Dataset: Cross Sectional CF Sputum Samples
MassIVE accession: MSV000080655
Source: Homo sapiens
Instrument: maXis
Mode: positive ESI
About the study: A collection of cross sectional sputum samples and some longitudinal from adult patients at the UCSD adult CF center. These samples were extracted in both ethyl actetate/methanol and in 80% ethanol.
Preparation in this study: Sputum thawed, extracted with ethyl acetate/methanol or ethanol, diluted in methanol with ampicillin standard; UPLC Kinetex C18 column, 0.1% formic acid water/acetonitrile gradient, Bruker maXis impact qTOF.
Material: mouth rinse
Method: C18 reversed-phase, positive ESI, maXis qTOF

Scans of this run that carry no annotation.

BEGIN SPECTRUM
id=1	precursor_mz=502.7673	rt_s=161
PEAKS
341.1775 = 999
342.1907 = 258
381.2034 = 213
127.0877 = 210
195.1134 = 203
338.1666 = 196
377.7205 = 194
244.1293 = 189
428.2482 = 186
155.0807 = 182
270.1491 = 182
126.0508 = 179
341.0020 = 179
327.6773 = 177
477.3232 = 175
405.1168 = 170
277.1599 = 167
339.2166 = 167
283.1343 = 158
350.2223 = 158
379.7206 = 158
445.0374 = 153
END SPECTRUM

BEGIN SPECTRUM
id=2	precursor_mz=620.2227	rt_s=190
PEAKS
148.0608 = 999
345.1417 = 529
244.0929 = 445
301.1514 = 437
409.1763 = 395
350.1166 = 386
554.2114 = 374
340.1573 = 369
426.1911 = 365
228.1313 = 361
458.2173 = 357
454.1935 = 340
312.1547 = 332
432.1897 = 332
328.1126 = 323
266.1610 = 319
526.2737 = 315
86.0974 = 298
343.6978 = 294
393.1508 = 290
311.1650 = 285
404.2327 = 281
END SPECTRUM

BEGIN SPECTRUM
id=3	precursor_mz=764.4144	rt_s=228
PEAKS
764.4158 = 999
649.3864 = 167
394.0768 = 152
98.0585 = 147
659.3636 = 140
369.2075 = 126
631.3770 = 125
595.2808 = 112
110.0727 = 111
331.1589 = 108
183.1451 = 105
664.9547 = 103
689.8293 = 103
426.0254 = 102
312.1583 = 100
564.2858 = 99
660.3646 = 99
542.7961 = 97
389.0781 = 96
513.1006 = 96
620.8131 = 96
404.7566 = 94
END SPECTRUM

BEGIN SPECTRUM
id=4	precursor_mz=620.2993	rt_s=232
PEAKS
571.2808 = 999
365.2230 = 684
448.0240 = 614
321.1396 = 535
94.1244 = 503
133.0853 = 456
489.8559 = 448
147.0999 = 433
127.0870 = 425
417.0912 = 409
413.7647 = 401
586.3275 = 401
618.0722 = 401
552.7618 = 393
232.9732 = 385
535.2272 = 385
563.0210 = 385
606.5178 = 385
616.1068 = 385
385.2332 = 378
451.4471 = 362
479.8497 = 362
END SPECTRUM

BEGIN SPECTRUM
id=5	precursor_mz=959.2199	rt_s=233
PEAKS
286.1749 = 999
287.1786 = 476
183.1465 = 241
429.2278 = 175
133.0584 = 143
633.2726 = 143
102.0691 = 128
762.5760 = 128
357.2245 = 124
286.2273 = 122
785.4662 = 117
102.0370 = 113
468.2334 = 113
727.3009 = 111
78.0548 = 109
563.5449 = 109
299.1575 = 107
376.1305 = 107
385.2514 = 107
186.0729 = 105
626.2487 = 105
798.8886 = 105
END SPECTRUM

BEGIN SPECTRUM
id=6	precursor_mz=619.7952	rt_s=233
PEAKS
619.7974 = 999
335.6563 = 869
560.3263 = 836
185.9699 = 793
321.1258 = 760
366.9003 = 739
412.8232 = 684
433.0955 = 684
101.1034 = 640
338.1154 = 640
486.0269 = 640
86.1008 = 630
322.1367 = 630
369.3757 = 630
365.0863 = 619
359.1624 = 597
413.0615 = 597
413.2676 = 597
137.0759 = 586
506.7310 = 586
516.9760 = 586
571.2679 = 586
END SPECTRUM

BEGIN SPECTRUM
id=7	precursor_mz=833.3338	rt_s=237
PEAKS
229.1537 = 999
583.3046 = 295
413.1759 = 167
584.3043 = 150
126.0560 = 135
670.2759 = 133
145.0505 = 123
185.0547 = 114
536.2717 = 109
541.1301 = 109
303.1141 = 108
470.2054 = 108
579.1246 = 106
360.0961 = 102
600.2479 = 102
446.9054 = 101
796.3619 = 99
129.0622 = 97
443.2400 = 96
683.5782 = 90
700.0743 = 90
812.4357 = 90
END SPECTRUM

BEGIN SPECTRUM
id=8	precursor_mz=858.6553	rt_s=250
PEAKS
229.1515 = 999
583.3056 = 271
355.1620 = 184
259.1272 = 181
690.3256 = 170
543.1621 = 158
232.1981 = 152
390.2083 = 135
366.1429 = 133
526.2148 = 133
129.0668 = 131
257.3048 = 131
339.2129 = 131
470.2211 = 124
562.9974 = 124
230.1569 = 119
550.1523 = 119
227.1059 = 117
274.1170 = 117
340.1883 = 115
319.1938 = 113
442.2697 = 113
END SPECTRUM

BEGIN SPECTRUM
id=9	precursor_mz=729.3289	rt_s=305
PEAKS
729.3302 = 999
669.3055 = 257
136.0746 = 231
609.2801 = 215
670.3076 = 174
80.9527 = 150
157.1062 = 135
159.1184 = 130
194.8819 = 128
550.2644 = 128
385.1319 = 126
549.2157 = 126
153.0686 = 124
189.0649 = 122
371.2195 = 122
541.1534 = 122
483.6764 = 118
198.1254 = 117
218.9926 = 117
290.0579 = 117
347.9085 = 117
386.9129 = 117
END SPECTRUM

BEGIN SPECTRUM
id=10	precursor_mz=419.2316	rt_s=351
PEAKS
189.0314 = 999
245.0928 = 327
419.2369 = 234
301.1574 = 187
241.0554 = 176
140.0687 = 138
160.0550 = 138
149.0277 = 127
192.0119 = 107
246.0968 = 107
247.0958 = 107
134.9984 = 104
190.0282 = 104
237.1333 = 98
263.1118 = 94
133.8713 = 93
251.1999 = 93
168.0322 = 89
185.9779 = 89
262.0843 = 89
302.1631 = 87
344.0296 = 85
END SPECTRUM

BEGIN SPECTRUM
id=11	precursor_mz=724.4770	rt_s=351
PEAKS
437.1902 = 999
438.1989 = 335
441.2056 = 161
437.2962 = 152
310.2723 = 137
121.0821 = 121
316.9071 = 114
194.0972 = 102
485.1725 = 99
228.0237 = 98
101.0734 = 95
717.3849 = 95
380.2668 = 91
429.1906 = 91
247.0828 = 88
251.1292 = 88
453.1888 = 88
619.3923 = 88
203.0607 = 86
300.1450 = 86
401.0099 = 86
682.8819 = 86
END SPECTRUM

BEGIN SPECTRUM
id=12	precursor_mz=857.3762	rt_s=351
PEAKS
857.3748 = 999
797.3558 = 380
120.0790 = 220
738.3294 = 204
397.2427 = 162
854.6967 = 162
400.2260 = 150
244.1082 = 147
657.3132 = 145
262.1357 = 139
560.1332 = 137
86.0952 = 131
771.3234 = 129
764.7620 = 127
110.0185 = 125
760.3485 = 125
184.0730 = 123
380.1776 = 123
798.3333 = 123
850.7029 = 123
111.0780 = 118
410.9672 = 118
END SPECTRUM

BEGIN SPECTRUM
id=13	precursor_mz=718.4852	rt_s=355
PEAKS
304.2858 = 999
437.1937 = 318
305.2876 = 261
438.1916 = 124
222.7413 = 94
520.0128 = 93
308.8688 = 92
473.0025 = 90
183.0831 = 85
228.0205 = 85
653.3689 = 85
434.7722 = 82
312.1475 = 80
628.3691 = 80
601.0806 = 78
120.0801 = 76
200.8740 = 75
304.3513 = 73
306.2924 = 73
380.8754 = 73
129.0531 = 72
437.0715 = 72
END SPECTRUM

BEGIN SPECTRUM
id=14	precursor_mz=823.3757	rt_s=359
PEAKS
437.1941 = 999
438.1939 = 283
409.1740 = 124
439.1959 = 60
411.1878 = 41
410.1797 = 38
440.1974 = 33
136.0885 = 32
129.1052 = 31
322.0557 = 30
439.2252 = 30
412.0924 = 29
219.1191 = 27
186.1271 = 27
249.8628 = 27
699.9694 = 27
86.0953 = 27
109.0034 = 26
117.0886 = 26
291.9841 = 26
538.2670 = 26
218.8102 = 25
END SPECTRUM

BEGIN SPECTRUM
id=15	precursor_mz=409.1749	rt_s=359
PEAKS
409.1723 = 999
109.0968 = 148
279.1591 = 133
244.0710 = 115
107.0859 = 101
145.1008 = 101
203.0608 = 101
286.0868 = 101
253.1477 = 98
260.0159 = 98
267.1580 = 96
268.2606 = 92
307.0133 = 92
223.0264 = 90
164.9297 = 88
158.1044 = 82
220.9207 = 78
204.0705 = 74
205.1311 = 70
333.1371 = 68
253.0497 = 66
370.8978 = 60
END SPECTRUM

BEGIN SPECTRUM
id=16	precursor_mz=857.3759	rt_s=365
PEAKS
439.1991 = 999
437.1901 = 963
438.1942 = 927
857.3742 = 307
440.2014 = 249
797.3642 = 111
119.0845 = 109
437.2960 = 70
340.7961 = 68
148.0996 = 61
202.1185 = 61
445.2224 = 61
438.3480 = 60
740.3318 = 60
277.2656 = 59
331.0394 = 59
134.1060 = 56
338.1481 = 56
132.0832 = 55
185.1276 = 55
265.2021 = 55
568.2259 = 55
END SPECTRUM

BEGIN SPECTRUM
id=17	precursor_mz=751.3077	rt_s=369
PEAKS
437.1931 = 999
438.1978 = 281
337.0983 = 140
121.0865 = 46
337.0196 = 44
611.5264 = 40
386.3498 = 38
119.0867 = 38
167.0817 = 38
457.1585 = 37
491.1237 = 37
437.3752 = 37
293.0039 = 36
326.4046 = 36
518.0566 = 36
545.1095 = 36
120.0889 = 35
241.0677 = 35
124.8293 = 34
136.0792 = 34
135.0954 = 33
338.1409 = 33
END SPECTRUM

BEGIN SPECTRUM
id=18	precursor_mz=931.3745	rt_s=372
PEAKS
517.1697 = 999
437.1891 = 483
518.1748 = 212
120.0932 = 152
130.1371 = 128
438.2059 = 128
516.1127 = 120
221.1333 = 116
743.3639 = 115
335.2737 = 113
526.8622 = 110
129.1051 = 108
514.8850 = 108
516.3033 = 106
519.1021 = 106
247.0988 = 103
512.9472 = 103
519.1696 = 101
119.0910 = 99
533.7333 = 99
336.2681 = 96
245.1279 = 93
END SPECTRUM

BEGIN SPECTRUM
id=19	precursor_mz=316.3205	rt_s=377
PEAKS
316.3195 = 999
106.0854 = 211
107.0877 = 123
88.0760 = 120
107.0489 = 118
131.0846 = 107
175.1581 = 107
128.9833 = 102
298.3000 = 102
217.0348 = 100
149.1346 = 99
272.2821 = 99
89.0718 = 97
149.0608 = 95
105.0374 = 90
237.1150 = 90
254.8586 = 88
95.0330 = 77
299.3054 = 76
151.9737 = 67
128.9516 = 65
99.9892 = 58
END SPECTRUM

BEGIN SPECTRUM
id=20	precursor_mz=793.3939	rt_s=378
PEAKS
437.1923 = 999
438.1968 = 347
379.1847 = 131
476.3161 = 105
223.9328 = 100
184.8412 = 96
357.2061 = 92
433.2900 = 86
382.2310 = 82
377.0911 = 80
202.9730 = 78
440.1861 = 77
119.0499 = 76
169.1308 = 76
377.1843 = 76
569.2741 = 76
160.0450 = 73
364.1753 = 73
433.2362 = 70
337.1986 = 69
342.1115 = 69
381.2212 = 69
END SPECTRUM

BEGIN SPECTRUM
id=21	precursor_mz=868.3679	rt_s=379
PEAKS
453.1663 = 999
454.1694 = 475
455.1729 = 225
437.1985 = 140
714.8260 = 99
115.9256 = 92
311.2571 = 92
752.0887 = 88
197.1249 = 86
136.0838 = 85
453.0832 = 85
717.0440 = 85
393.0840 = 82
451.2528 = 82
842.7842 = 82
307.0168 = 79
394.1804 = 79
312.2707 = 77
522.8593 = 77
535.1261 = 77
453.2948 = 76
433.0251 = 75
END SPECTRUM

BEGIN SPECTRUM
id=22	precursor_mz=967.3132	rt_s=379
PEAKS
437.1924 = 999
438.1905 = 241
511.1180 = 204
513.1158 = 157
551.1286 = 133
582.7758 = 116
317.0384 = 110
186.1217 = 108
437.2937 = 107
786.7926 = 105
491.1458 = 103
531.1375 = 99
532.1279 = 95
437.2493 = 94
437.0594 = 92
557.1746 = 92
429.2607 = 91
217.1432 = 89
135.0007 = 87
551.1635 = 87
204.0847 = 86
230.0725 = 86
END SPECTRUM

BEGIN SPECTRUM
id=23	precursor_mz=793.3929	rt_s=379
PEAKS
437.1889 = 999
438.1936 = 338
380.2901 = 201
380.2591 = 135
605.5465 = 135
436.9555 = 133
149.0787 = 113
343.2706 = 111
380.1855 = 111
381.2405 = 111
149.0229 = 107
332.0205 = 105
382.2659 = 103
517.1567 = 103
440.8703 = 101
401.0538 = 100
439.1923 = 100
377.2261 = 98
377.2774 = 98
430.2003 = 98
406.2257 = 96
511.1052 = 96
END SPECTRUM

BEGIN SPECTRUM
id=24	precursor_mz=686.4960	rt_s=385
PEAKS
272.2927 = 999
437.1892 = 409
438.1971 = 187
269.0718 = 163
273.3038 = 155
276.1612 = 130
246.0438 = 126
291.0404 = 122
260.1985 = 114
455.2181 = 114
568.9276 = 114
80.9473 = 110
437.2754 = 106
464.1342 = 106
203.0267 = 100
274.3012 = 98
449.1016 = 98
684.4827 = 98
439.2146 = 96
274.0988 = 94
132.0125 = 92
142.1017 = 90
END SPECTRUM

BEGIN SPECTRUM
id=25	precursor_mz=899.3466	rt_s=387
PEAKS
437.1936 = 999
438.1948 = 226
439.2001 = 143
119.0861 = 91
485.1445 = 90
489.1266 = 85
415.2072 = 75
250.9132 = 62
349.8687 = 60
464.1585 = 57
327.0369 = 54
136.0675 = 53
136.0838 = 53
734.0333 = 53
293.0311 = 49
484.2402 = 49
443.9432 = 48
842.6107 = 48
267.1448 = 47
427.2242 = 47
563.0538 = 47
740.8188 = 46
END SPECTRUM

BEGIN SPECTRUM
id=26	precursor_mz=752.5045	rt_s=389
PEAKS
437.1930 = 999
337.1060 = 406
338.3007 = 134
438.1953 = 122
338.1077 = 96
303.1160 = 60
437.2475 = 54
339.3046 = 43
119.0803 = 43
292.9939 = 42
707.9918 = 39
106.9070 = 38
339.2532 = 38
404.6768 = 38
170.0317 = 37
341.0204 = 37
395.3417 = 37
435.1624 = 36
436.8590 = 36
439.1856 = 36
455.1548 = 34
704.7214 = 34
END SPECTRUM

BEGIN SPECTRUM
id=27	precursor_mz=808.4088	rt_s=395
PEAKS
437.1914 = 999
438.1976 = 311
393.1991 = 267
391.1771 = 138
439.2076 = 131
394.2091 = 105
395.1523 = 98
311.1269 = 88
631.8782 = 88
745.0788 = 83
275.1616 = 81
580.3315 = 81
144.9453 = 80
351.3358 = 80
770.9987 = 80
375.8147 = 79
353.2162 = 77
89.0587 = 76
339.1803 = 76
261.1489 = 74
547.1077 = 74
243.1435 = 73
END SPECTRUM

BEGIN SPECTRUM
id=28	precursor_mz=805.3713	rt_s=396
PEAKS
437.1933 = 999
438.1955 = 258
439.1969 = 110
391.1701 = 60
440.2085 = 40
394.1747 = 39
315.6733 = 36
389.3059 = 35
391.2812 = 33
576.8168 = 32
385.1906 = 31
303.1201 = 31
187.1024 = 29
87.0367 = 28
282.1599 = 28
315.0064 = 28
391.2262 = 28
119.0890 = 27
247.0179 = 27
436.3535 = 27
436.8603 = 27
120.0912 = 27
END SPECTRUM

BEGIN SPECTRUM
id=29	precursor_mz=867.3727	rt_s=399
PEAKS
453.1655 = 999
437.1918 = 479
454.1707 = 428
438.1991 = 205
455.1624 = 149
314.3820 = 113
162.0506 = 103
462.8206 = 94
589.1953 = 91
715.0601 = 91
778.0463 = 91
423.8414 = 87
439.1107 = 87
399.7730 = 85
746.3485 = 85
140.0688 = 84
432.8846 = 84
419.6732 = 82
496.3272 = 82
676.7352 = 82
573.0748 = 81
831.9699 = 81
END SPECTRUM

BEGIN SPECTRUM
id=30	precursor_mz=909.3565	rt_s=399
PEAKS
437.1908 = 999
438.2086 = 290
119.0846 = 225
495.1493 = 195
302.7682 = 170
518.3465 = 163
354.4387 = 153
613.0024 = 151
498.1487 = 146
493.1251 = 139
496.3449 = 139
634.1885 = 139
135.0031 = 137
503.2244 = 137
842.2709 = 137
439.2066 = 135
471.8925 = 132
665.9139 = 130
159.1109 = 128
496.1585 = 128
570.2849 = 128
328.0409 = 125
END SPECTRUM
